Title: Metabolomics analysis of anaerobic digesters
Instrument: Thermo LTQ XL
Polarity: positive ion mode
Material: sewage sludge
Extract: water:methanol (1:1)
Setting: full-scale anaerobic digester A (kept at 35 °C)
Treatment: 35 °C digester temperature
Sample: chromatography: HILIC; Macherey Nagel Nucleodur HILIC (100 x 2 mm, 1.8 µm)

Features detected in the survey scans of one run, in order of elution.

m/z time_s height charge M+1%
165.109 687 3.5e4 - -
268.101 687 2.0e4 - -
114.091 687 1.5e4 - -
122.964 688 4.6e4 - -
181.028 688 3.1e4 - -
508.990 688 1.4e4 - -
325.073 689 7.8e4 - -
106.996 689 2.4e4 - -
104.108 689 1.9e4 - -
495.085 689 1.5e4 - -
105.002 689 1.4e4 - -
392.095 689 1.4e4 - -
138.937 689 1.1e4 - -
286.106 690 2.2e4 - -
460.621 690 1.6e4 - -
593.201 691 1.4e5 1 22
463.625 691 3.7e4 - -
105.007 691 2.5e4 - -
414.077 691 1.8e4 - -
144.927 691 1.7e4 - -
242.284 692 3.5e4 - -
342.930 692 1.2e4 - -
158.912 692 1.0e4 - -
611.172 693 1.5e4 - -
420.280 693 1.2e4 - -
308.103 693 3.3e4 - -
453.136 693 2.0e4 - -
61.310 693 8.4e3 - -
609.175 694 5.8e4 - -
260.927 694 2.8e4 - -
176.103 694 1.0e4 - -
369.014 694 9.6e3 - -
204.967 695 3.7e4 - -
324.076 695 1.6e4 - -
658.090 695 8.9e3 - -
346.051 696 9.5e4 - -
428.054 696 5.4e4 - -
452.636 696 3.1e4 - -
286.970 696 2.8e4 - -
595.196 696 2.7e4 - -
391.103 696 2.4e4 - -
459.138 696 1.4e4 - -
164.029 696 8.4e3 - -
81.987 697 5.4e4 - -
406.072 697 5.0e4 - -
82.945 697 2.7e4 - -
148.060 697 2.3e4 - -
326.957 697 1.4e4 - -
325.072 698 8.2e4 - -
326.067 698 7.0e4 - -
120.964 698 3.5e4 - -
308.086 698 2.7e4 - -
269.100 698 1.7e4 - -
214.083 698 1.4e4 - -
610.179 699 1.6e4 - -
279.158 699 1.6e4 - -
699.441 699 1.3e4 - -
216.063 700 1.9e4 - -
308.933 700 1.4e4 - -
74.096 700 3.8e4 - -
510.057 700 2.5e4 - -
121.969 700 2.3e4 - -
101.071 700 1.6e4 - -
308.090 701 3.1e4 - -
244.954 701 3.0e4 - -
268.103 702 2.1e4 - -
122.945 702 2.0e4 - -
242.961 702 1.9e4 - -
347.031 702 1.5e4 - -
104.998 702 1.2e4 - -
382.949 703 2.3e4 - -
128.953 703 1.9e4 - -
463.625 704 1.9e4 - -
78.955 704 1.5e4 - -
300.946 705 5.5e4 - -
105.110 705 2.1e4 - -
158.012 705 1.4e4 - -
186.991 706 2.5e4 - -
121.974 706 1.5e4 - -
178.924 706 1.4e4 - -
106.971 706 1.4e4 - -
146.094 706 1.2e4 - -
194.619 706 1.1e4 - -
164.106 708 1.4e4 - -
164.113 708 1.3e4 - -
217.061 708 1.5e5 - -
325.073 708 7.0e4 - -
255.017 708 3.1e4 - -
286.106 708 2.6e4 - -
112.895 708 2.2e4 - -
384.025 708 9.6e3 - -
122.964 709 7.1e4 - -
212.106 709 5.0e4 - -
368.050 709 1.2e4 - -
233.035 710 4.9e4 - -
239.043 710 4.2e4 - -
219.017 710 2.9e4 - -
180.987 711 6.5e4 - -
196.952 711 3.0e4 - -
286.120 711 3.0e4 - -
288.117 711 2.2e4 - -
386.073 711 1.8e4 - -
347.055 711 1.2e4 - -
392.094 711 9.7e3 - -
96.921 712 6.0e4 - -
286.106 712 2.8e4 - -
80.947 713 5.3e4 - -
331.081 713 2.0e4 - -
360.958 714 3.0e4 - -
156.042 714 2.0e4 - -
76.503 714 1.3e4 - -
218.943 715 1.0e5 - -
158.912 715 1.4e4 - -
201.026 715 1.3e4 - -
197.075 715 1.4e4 - -
81.987 717 6.2e4 - -
308.087 717 2.3e4 - -
289.113 719 1.7e4 - -
459.136 719 1.0e4 - -
158.996 720 3.0e4 - -
269.100 720 1.8e4 - -
78.955 720 1.3e4 - -
562.108 720 9.6e3 - -
326.068 721 5.3e4 - -
98.918 721 1.8e4 - -
611.172 721 1.2e4 - -
362.025 721 1.2e4 - -
76.075 721 1.2e4 - -
60.045 721 8.4e3 - -
77.071 722 1.4e4 - -
120.969 722 1.4e4 - -
164.114 722 1.2e4 - -
186.991 722 1.2e4 - -
551.101 722 1.6e4 - -
594.205 723 2.4e4 - -
601.690 723 8.6e3 - -
265.111 724 1.8e4 - -
178.125 725 3.4e4 - -
420.280 725 9.2e3 - -
96.921 726 5.0e4 - -
286.107 726 3.6e4 - -
220.941 726 1.6e4 - -
368.051 726 1.4e4 - -
186.998 726 1.1e4 - -
164.920 726 8.0e3 - -
325.072 727 8.6e4 - -
81.987 727 6.5e4 - -
192.141 727 6.5e4 - -
572.864 727 1.4e4 - -
166.016 727 1.3e4 - -
347.031 727 1.2e4 - -
277.061 727 1.2e4 - -
82.026 728 3.4e4 - -
268.103 728 3.0e4 - -
360.959 728 1.8e4 - -
163.132 728 1.2e4 - -
270.093 728 8.2e3 - -
164.106 729 2.1e4 - -
164.115 729 9.5e3 - -
286.122 730 3.8e4 - -
286.107 730 3.8e4 - -
286.105 730 3.6e4 - -
193.144 730 8.9e3 - -
268.097 730 5.2e4 1 25
451.150 730 2.8e4 - -
286.124 730 1.8e4 - -
459.137 730 1.6e4 - -
610.178 730 1.4e4 - -
114.893 730 1.0e4 - -
577.115 731 1.4e4 - -
551.354 731 1.3e4 - -
146.094 731 8.7e3 - -
286.097 732 1.6e4 - -
306.263 732 8.4e3 - -
64.017 733 2.6e4 - -
98.918 733 1.4e4 - -
165.109 734 6.4e4 - -
450.648 734 5.4e4 - -
366.054 734 3.3e4 - -
288.117 734 2.9e4 - -
217.104 734 1.3e4 - -
234.917 734 8.7e3 - -
384.024 734 8.6e3 - -
98.919 735 1.8e4 - -
263.985 735 8.5e3 - -
164.106 736 1.3e4 - -
601.689 737 9.9e3 - -
593.701 737 9.3e3 - -
268.103 738 3.4e4 - -
112.895 738 1.5e4 - -
207.158 738 1.0e4 - -
459.633 738 1.4e4 - -
594.204 739 3.7e4 - -
384.082 739 1.0e4 - -
583.870 740 1.1e4 - -
80.947 741 3.5e4 - -
420.279 741 1.5e4 - -
386.073 743 1.6e4 - -
120.968 743 1.4e4 - -
305.157 743 9.0e3 - -
